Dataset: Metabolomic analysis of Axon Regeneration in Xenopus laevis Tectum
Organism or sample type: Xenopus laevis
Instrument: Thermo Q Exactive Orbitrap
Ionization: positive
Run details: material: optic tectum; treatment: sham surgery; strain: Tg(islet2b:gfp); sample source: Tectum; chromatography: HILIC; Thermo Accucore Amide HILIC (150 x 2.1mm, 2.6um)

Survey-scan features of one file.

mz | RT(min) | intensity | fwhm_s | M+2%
141.1020 | 14.76 | 3.6e5 | 4 | -
296.2942 | 14.76 | 3.5e5 | 4 | -
127.1230 | 14.76 | 3.4e5 | 4 | -
119.1180 | 14.76 | 3.3e5 | 4 | -
215.1251 | 14.76 | 3.3e5 | 4 | -
277.1135 | 14.76 | 2.9e5 | 4 | -
313.1978 | 14.76 | 2.8e5 | 4 | -
195.1224 | 14.76 | 2.8e5 | 4 | -
346.3097 | 14.76 | 2.8e5 | 4 | -
205.1908 | 14.76 | 2.4e5 | 4 | -
312.2891 | 14.76 | 2.4e5 | 4 | -
129.1386 | 14.76 | 2.4e5 | 4 | -
150.1276 | 14.76 | 2.3e5 | 4 | -
278.2320 | 14.76 | 2.2e5 | 4 | -
337.1457 | 14.76 | 2.2e5 | 4 | -
597.3390 | 14.76 | 2.1e5 | 4 | -
261.1303 | 14.76 | 2.1e5 | 4 | -
158.1537 | 14.76 | 2.1e5 | 4 | -
277.0772 | 14.76 | 2.0e5 | 4 | -
122.0965 | 14.76 | 1.9e5 | 4 | -
278.0667 | 14.76 | 1.9e5 | 4 | -
318.2916 | 14.76 | 1.9e5 | 4 | -
82.0531 | 14.76 | 1.9e5 | 4 | -
193.1811 | 14.76 | 1.9e5 | 4 | -
160.1330 | 14.76 | 1.9e5 | 4 | -
90.0918 | 14.76 | 1.8e5 | 4 | -
641.3649 | 14.76 | 1.8e5 | 4 | -
228.2682 | 14.76 | 1.7e5 | 4 | -
270.3149 | 14.76 | 1.7e5 | 4 | -
183.1620 | 14.76 | 1.7e5 | 5 | -
553.3127 | 14.76 | 1.7e5 | 4 | -
356.3151 | 14.76 | 1.6e5 | 4 | -
169.1333 | 14.76 | 1.6e5 | 4 | -
136.1120 | 14.76 | 1.6e5 | 4 | -
280.2994 | 14.76 | 1.5e5 | 5 | -
314.3046 | 14.76 | 1.5e5 | 4 | -
255.1562 | 14.76 | 1.5e5 | 4 | -
270.2787 | 14.76 | 1.5e5 | 4 | -
109.0762 | 14.76 | 1.5e5 | 4 | -
226.9511 | 14.76 | 1.5e5 | 4 | -
365.1565 | 14.76 | 1.5e5 | 4 | -
685.3913 | 14.76 | 1.5e5 | 4 | -
322.1348 | 14.76 | 1.5e5 | 4 | -
133.0759 | 14.76 | 1.5e5 | 4 | -
157.1697 | 14.76 | 1.5e5 | 4 | -
183.1490 | 14.76 | 1.4e5 | 4 | -
378.1973 | 14.76 | 1.4e5 | 4 | -
318.2785 | 14.76 | 1.4e5 | 4 | -
233.1743 | 14.76 | 1.4e5 | 4 | -
409.1826 | 14.76 | 1.4e5 | 4 | -
120.0809 | 14.76 | 1.4e5 | 4 | -
101.1077 | 14.76 | 1.4e5 | 4 | -
108.0810 | 14.76 | 1.4e5 | 4 | -
233.2009 | 14.76 | 1.3e5 | 4 | -
330.3148 | 14.76 | 1.3e5 | 4 | -
348.3254 | 14.76 | 1.3e5 | 4 | -
169.1697 | 14.76 | 1.3e5 | 4 | -
178.1224 | 14.76 | 1.3e5 | 4 | -
350.1661 | 14.76 | 1.3e5 | 4 | -
340.3204 | 14.76 | 1.3e5 | 4 | -
94.0656 | 14.76 | 1.3e5 | 4 | -
165.1384 | 14.76 | 1.2e5 | 4 | -
331.2082 | 14.76 | 1.2e5 | 4 | -
168.1129 | 14.76 | 1.2e5 | 4 | -
174.1487 | 14.76 | 1.2e5 | 5 | -
233.0782 | 14.76 | 1.2e5 | 4 | -
272.2578 | 14.76 | 1.2e5 | 4 | -
516.3882 | 14.76 | 1.2e5 | 4 | -
368.3516 | 14.76 | 1.2e5 | 4 | -
371.0914 | 14.76 | 1.1e5 | 4 | -
188.1642 | 14.76 | 1.1e5 | 4 | -
196.1441 | 14.76 | 1.1e5 | 4 | -
302.2836 | 14.76 | 1.1e5 | 4 | -
116.1435 | 14.76 | 1.1e5 | 4 | -
254.2837 | 14.76 | 1.1e5 | 5 | -
172.1693 | 14.76 | 1.1e5 | 4 | -
368.4243 | 14.76 | 1.0e5 | 4 | -
326.3774 | 14.76 | 1.0e5 | 4 | -
75.0940 | 14.76 | 1.0e5 | 4 | -
729.4173 | 14.76 | 1.0e5 | 4 | -
148.1330 | 14.76 | 1.0e5 | 4 | -
321.1303 | 14.76 | 1.0e5 | 4 | -
221.1856 | 14.76 | 1.0e5 | 5 | -
453.2088 | 14.76 | 1.0e5 | 4 | -
117.1024 | 14.76 | 9.9e4 | 4 | -
144.1381 | 14.76 | 9.7e4 | 4 | -
509.2866 | 14.76 | 9.6e4 | 4 | -
156.0419 | 14.76 | 9.5e4 | 4 | -
374.3409 | 14.76 | 9.5e4 | 4 | -
106.0654 | 14.76 | 9.5e4 | 4 | -
295.0876 | 14.76 | 9.5e4 | 5 | -
497.2349 | 14.76 | 9.4e4 | 6 | -
264.1952 | 14.76 | 9.3e4 | 4 | -
428.3361 | 14.76 | 9.2e4 | 4 | -
217.0773 | 14.76 | 8.9e4 | 6 | -
173.0782 | 14.76 | 8.8e4 | 4 | -
181.1695 | 14.76 | 8.8e4 | 4 | -
182.1285 | 14.76 | 8.8e4 | 4 | -
123.0917 | 14.76 | 8.7e4 | 4 | -
560.4143 | 14.76 | 8.6e4 | 4 | -
69.0454 | 14.76 | 8.6e4 | 4 | -
143.1177 | 14.76 | 8.4e4 | 4 | -
197.1645 | 14.76 | 8.4e4 | 4 | -
110.0602 | 14.76 | 8.2e4 | 5 | -
164.1432 | 14.76 | 8.1e4 | 4 | -
127.0996 | 14.76 | 8.1e4 | 14 | -
350.3257 | 14.76 | 7.8e4 | 4 | -
200.2005 | 14.76 | 7.8e4 | 4 | -
152.0816 | 14.76 | 7.6e4 | 4 | -
320.2941 | 14.76 | 7.5e4 | 12 | -
205.0791 | 14.76 | 7.5e4 | 4 | -
242.2838 | 14.76 | 7.4e4 | 4 | -
370.3672 | 14.76 | 7.3e4 | 4 | -
137.1072 | 14.76 | 7.2e4 | 4 | -
172.1329 | 14.76 | 7.2e4 | 5 | -
128.1433 | 14.76 | 7.2e4 | 4 | -
291.1651 | 14.76 | 7.0e4 | 4 | -
294.2269 | 14.76 | 6.9e4 | 4 | -
85.0766 | 14.76 | 6.9e4 | 5 | -
126.1277 | 14.76 | 6.9e4 | 4 | -
384.3463 | 14.76 | 6.8e4 | 4 | -
405.0524 | 14.76 | 6.8e4 | 4 | -
220.2056 | 14.76 | 6.7e4 | 4 | -
699.5938 | 14.76 | 6.7e4 | 4 | -
289.1681 | 14.76 | 6.7e4 | 3 | -
86.0968 | 14.84 | 9.8e5 | 3 | -
193.1332 | 14.84 | 9.3e5 | 5 | -
256.2992 | 14.84 | 8.9e5 | 6 | -
203.1750 | 14.84 | 8.9e5 | 6 | -
132.1018 | 14.84 | 8.7e5 | 4 | -
300.3253 | 14.84 | 6.5e5 | 6 | -
155.1442 | 14.84 | 5.9e5 | 4 | -
342.3358 | 14.84 | 5.5e5 | 6 | -
251.1847 | 14.84 | 4.7e5 | 4 | -
116.1071 | 14.84 | 4.0e5 | 4 | -
217.1042 | 14.84 | 3.6e5 | 4 | -
168.1573 | 14.84 | 3.0e5 | 4 | -
202.1797 | 14.84 | 2.8e5 | 4 | -
296.2941 | 14.84 | 2.7e5 | 6 | -
118.0863 | 14.84 | 2.5e5 | 4 | -
127.1229 | 14.84 | 2.4e5 | 4 | -
119.1180 | 14.84 | 2.3e5 | 4 | -
215.1250 | 14.84 | 2.2e5 | 4 | -
277.1134 | 14.84 | 2.2e5 | 6 | -
346.3095 | 14.84 | 2.0e5 | 7 | -
318.2915 | 14.84 | 1.7e5 | 6 | -
129.1385 | 14.84 | 1.5e5 | 4 | -
138.1218 | 14.84 | 1.5e5 | 5 | -
277.0771 | 14.84 | 1.5e5 | 6 | -
278.0664 | 14.84 | 1.4e5 | 7 | -
597.3385 | 14.84 | 1.4e5 | 7 | -
340.3202 | 14.84 | 1.3e5 | 6 | -
160.1329 | 14.84 | 1.3e5 | 6 | -
136.1119 | 14.84 | 1.3e5 | 6 | -
122.0964 | 14.84 | 1.3e5 | 4 | -
270.2786 | 14.84 | 1.3e5 | 5 | -
553.3124 | 14.84 | 1.3e5 | 6 | -
193.1810 | 14.84 | 1.3e5 | 4 | -
255.1561 | 14.84 | 1.2e5 | 5 | -
318.2783 | 14.84 | 1.2e5 | 6 | -
196.1441 | 14.84 | 1.1e5 | 4 | -
365.1563 | 14.84 | 1.1e5 | 6 | -
321.1301 | 14.84 | 1.0e5 | 6 | -
348.3252 | 14.84 | 1.0e5 | 4 | -
297.2458 | 14.84 | 1.0e5 | 5 | -
274.1700 | 14.84 | 1.0e5 | 4 | -
228.2681 | 14.84 | 9.9e4 | 6 | -
169.1696 | 14.84 | 9.9e4 | 4 | -
103.9557 | 14.84 | 9.8e4 | 5 | -
280.2993 | 14.84 | 9.7e4 | 4 | -
314.3044 | 14.84 | 9.7e4 | 6 | -
119.1261 | 14.84 | 9.6e4 | 4 | -
144.1381 | 14.84 | 9.5e4 | 4 | -
753.5168 | 14.84 | 9.3e4 | 14 | -
188.1642 | 14.84 | 9.0e4 | 5 | -
183.1489 | 14.84 | 8.9e4 | 4 | -
120.0808 | 14.84 | 8.8e4 | 5 | -
264.0916 | 14.84 | 8.8e4 | 6 | -
233.0781 | 14.84 | 8.7e4 | 4 | -
165.1383 | 14.84 | 8.1e4 | 4 | -
370.3669 | 14.84 | 7.9e4 | 7 | -
509.2863 | 14.84 | 7.8e4 | 6 | -
453.2084 | 14.84 | 7.7e4 | 7 | -
155.1176 | 14.84 | 7.5e4 | 4 | -
116.1434 | 14.84 | 7.5e4 | 5 | -
172.1693 | 14.84 | 7.5e4 | 5 | -
326.3773 | 14.84 | 7.4e4 | 7 | -
226.9510 | 14.84 | 7.2e4 | 4 | -
295.0875 | 14.84 | 6.9e4 | 5 | -
205.0790 | 14.84 | 6.8e4 | 5 | -
289.1681 | 14.84 | 6.8e4 | 5 | -
330.3146 | 14.84 | 6.7e4 | 8 | -
79.9902 | 14.90 | 6.1e5 | 5 | -
115.1230 | 14.90 | 4.2e5 | 4 | -
641.3646 | 14.90 | 1.5e5 | 8 | -
685.3905 | 14.90 | 1.2e5 | 7 | -
121.0162 | 14.90 | 1.1e5 | 6 | -
409.1823 | 14.90 | 9.1e4 | 7 | -
368.3514 | 14.90 | 8.9e4 | 7 | -
113.1054 | 14.90 | 8.6e4 | 7 | -
